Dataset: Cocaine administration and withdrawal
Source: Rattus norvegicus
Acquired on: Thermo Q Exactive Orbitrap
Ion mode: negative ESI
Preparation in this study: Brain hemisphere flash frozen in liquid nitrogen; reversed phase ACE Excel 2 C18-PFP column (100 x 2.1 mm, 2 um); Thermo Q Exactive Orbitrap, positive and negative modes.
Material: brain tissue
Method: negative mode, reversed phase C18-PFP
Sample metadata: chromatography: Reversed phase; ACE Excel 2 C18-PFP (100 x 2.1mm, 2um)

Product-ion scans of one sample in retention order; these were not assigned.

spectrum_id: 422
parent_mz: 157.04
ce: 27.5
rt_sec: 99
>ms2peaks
	156.99	35.1
	115.01	100.0

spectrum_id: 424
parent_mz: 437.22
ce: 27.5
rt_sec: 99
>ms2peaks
	420.21	18.4
	419.12	100.0
	393.16	2.0
	363.18	5.7
	362.16	27.9
	309.23	4.1
	308.15	33.5
	290.04	10.5
	275.14	2.5
	240.97	2.5
	128.02	6.5

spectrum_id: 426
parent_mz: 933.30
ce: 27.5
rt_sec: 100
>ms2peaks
	916.31	32.5
	915.40	100.0
	898.36	2.2
	897.36	5.1
	841.44	2.5
	761.47	3.0
	743.41	6.4

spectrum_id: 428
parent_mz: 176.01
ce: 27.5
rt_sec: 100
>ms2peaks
	175.92	100.0
	157.13	2.0
	148.95	2.0
	148.04	5.6
	146.95	0.7
	133.08	0.8
	131.08	0.5
	120.01	0.8
	115.02	0.8
	113.05	0.6

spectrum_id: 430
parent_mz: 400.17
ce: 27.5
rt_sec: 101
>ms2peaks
	356.08	56.1
	237.93	28.4
	195.04	2.8
	194.03	100.0

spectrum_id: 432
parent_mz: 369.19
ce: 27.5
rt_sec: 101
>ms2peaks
	352.23	100.0
	351.58	24.2
	309.21	9.1
	296.16	16.0
	289.13	5.1
	279.11	29.2
	271.07	27.3
	261.08	58.2
	249.00	25.7
	243.06	81.7
	241.05	5.4
	231.01	4.3
	217.12	5.7
	211.00	13.6
	202.03	76.4
	199.10	78.9
	181.04	25.4
	169.18	13.1

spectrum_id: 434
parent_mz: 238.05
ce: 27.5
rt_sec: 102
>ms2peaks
	194.17	100.0

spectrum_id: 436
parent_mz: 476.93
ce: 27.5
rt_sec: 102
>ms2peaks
	238.03	100.0
	194.10	18.8

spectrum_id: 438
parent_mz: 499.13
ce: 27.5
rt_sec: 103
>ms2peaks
	272.07	100.0
	260.17	2.3
	254.07	8.9
	226.13	16.0
	210.07	2.5
	179.06	2.8

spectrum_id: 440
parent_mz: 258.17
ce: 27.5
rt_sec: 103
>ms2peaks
	241.08	13.3
	240.03	100.0
	215.06	4.1
	214.09	9.7
	211.06	4.9
	201.11	5.6
	197.01	4.3
	196.07	30.0
	166.95	5.4
	139.07	11.0
	130.07	4.9
	125.01	6.2
	99.98	13.7

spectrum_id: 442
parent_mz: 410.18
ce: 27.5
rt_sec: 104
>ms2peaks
	394.09	2.4
	393.12	75.1
	392.16	22.1
	375.12	2.6
	349.30	5.3
	291.15	2.5
	290.02	100.0
	273.21	6.9
	229.20	4.1

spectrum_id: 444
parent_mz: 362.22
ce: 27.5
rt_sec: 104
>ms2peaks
	344.13	2.1
	256.06	3.6
	237.96	8.2
	235.14	11.5
	234.04	100.0
	216.08	2.2
	190.07	13.5
	179.98	12.2
	127.12	3.0

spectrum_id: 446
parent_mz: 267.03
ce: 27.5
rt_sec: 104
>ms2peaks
	251.04	2.2
	249.98	100.0
	223.03	15.7
	205.96	61.6
	194.06	7.2

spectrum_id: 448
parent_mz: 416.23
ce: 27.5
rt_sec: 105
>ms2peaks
	399.18	4.5
	375.35	4.2
	374.18	30.2
	373.18	25.8
	372.08	3.2
	290.04	28.7
	273.17	2.1
	231.05	2.1
	229.99	28.1
	223.06	2.1
	218.10	5.0
	176.07	6.6
	157.86	4.2
	142.04	2.2
	126.04	3.7
	124.97	100.0

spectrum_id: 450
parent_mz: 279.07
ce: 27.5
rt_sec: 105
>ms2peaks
	261.10	6.6
	235.00	5.4
	159.91	100.0
	144.03	4.7

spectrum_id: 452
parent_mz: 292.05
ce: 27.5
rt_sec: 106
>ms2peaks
	273.98	7.1
	244.15	40.4
	231.97	9.9
	214.16	2.6
	201.96	100.0
	172.12	4.8
	160.90	7.0
	130.15	14.6
	100.94	4.7

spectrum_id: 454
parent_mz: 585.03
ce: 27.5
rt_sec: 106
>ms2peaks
	292.08	100.0
	244.21	5.1
	202.02	17.1

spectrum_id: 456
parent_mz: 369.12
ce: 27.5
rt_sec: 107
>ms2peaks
	352.11	100.0
	309.11	3.0
	296.11	6.0
	279.12	10.3
	271.09	10.0
	261.15	25.0
	249.08	11.5
	242.99	32.1
	241.10	2.9
	231.06	2.3
	217.16	2.3
	211.05	5.8
	202.10	34.5
	199.09	40.0
	181.06	11.4
	169.12	7.3

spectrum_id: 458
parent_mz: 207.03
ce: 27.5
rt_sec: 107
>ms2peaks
	190.10	100.0

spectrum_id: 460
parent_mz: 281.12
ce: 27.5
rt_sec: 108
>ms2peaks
	264.10	3.3
	263.01	18.7
	262.04	2.3
	249.18	5.9
	221.15	2.2
	219.02	2.0
	200.93	3.8
	192.04	3.9
	190.96	8.0
	186.97	2.5
	136.03	4.7
	135.02	100.0

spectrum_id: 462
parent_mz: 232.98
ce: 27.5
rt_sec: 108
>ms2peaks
	154.10	5.5
	152.99	100.0
	96.96	3.1
	81.03	4.2

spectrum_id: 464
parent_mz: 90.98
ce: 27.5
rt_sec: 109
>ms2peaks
	90.90	100.0
	88.95	5.6
	71.01	10.4
	59.01	7.9

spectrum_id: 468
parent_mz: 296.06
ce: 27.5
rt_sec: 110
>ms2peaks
	278.08	3.9
	264.16	5.3
	206.07	13.8
	190.97	4.1
	163.97	12.9
	151.01	6.4
	149.98	100.0
	132.93	10.7

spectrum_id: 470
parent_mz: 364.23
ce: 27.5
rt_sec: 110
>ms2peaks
	319.06	2.6
	278.18	12.4
	277.15	100.0
	217.11	2.7

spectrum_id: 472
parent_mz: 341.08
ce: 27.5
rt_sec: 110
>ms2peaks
	297.10	100.0

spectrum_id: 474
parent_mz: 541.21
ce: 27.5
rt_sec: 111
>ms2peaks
	523.20	2.1
	315.08	15.0
	314.08	100.0
	297.14	5.5
	296.04	32.9

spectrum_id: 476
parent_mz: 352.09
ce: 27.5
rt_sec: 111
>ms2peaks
	334.07	2.7
	309.23	3.6
	308.06	100.0

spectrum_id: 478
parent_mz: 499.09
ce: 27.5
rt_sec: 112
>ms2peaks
	481.10	2.0
	370.06	2.2
	272.05	100.0
	254.06	14.2
	226.03	9.3
	210.02	3.2
	179.05	4.6

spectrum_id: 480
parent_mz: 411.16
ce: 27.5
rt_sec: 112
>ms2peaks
	282.12	13.9
	281.45	3.8
	134.02	62.3
	127.92	100.0

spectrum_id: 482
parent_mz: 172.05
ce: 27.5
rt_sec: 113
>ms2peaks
	171.96	24.2
	153.96	100.0
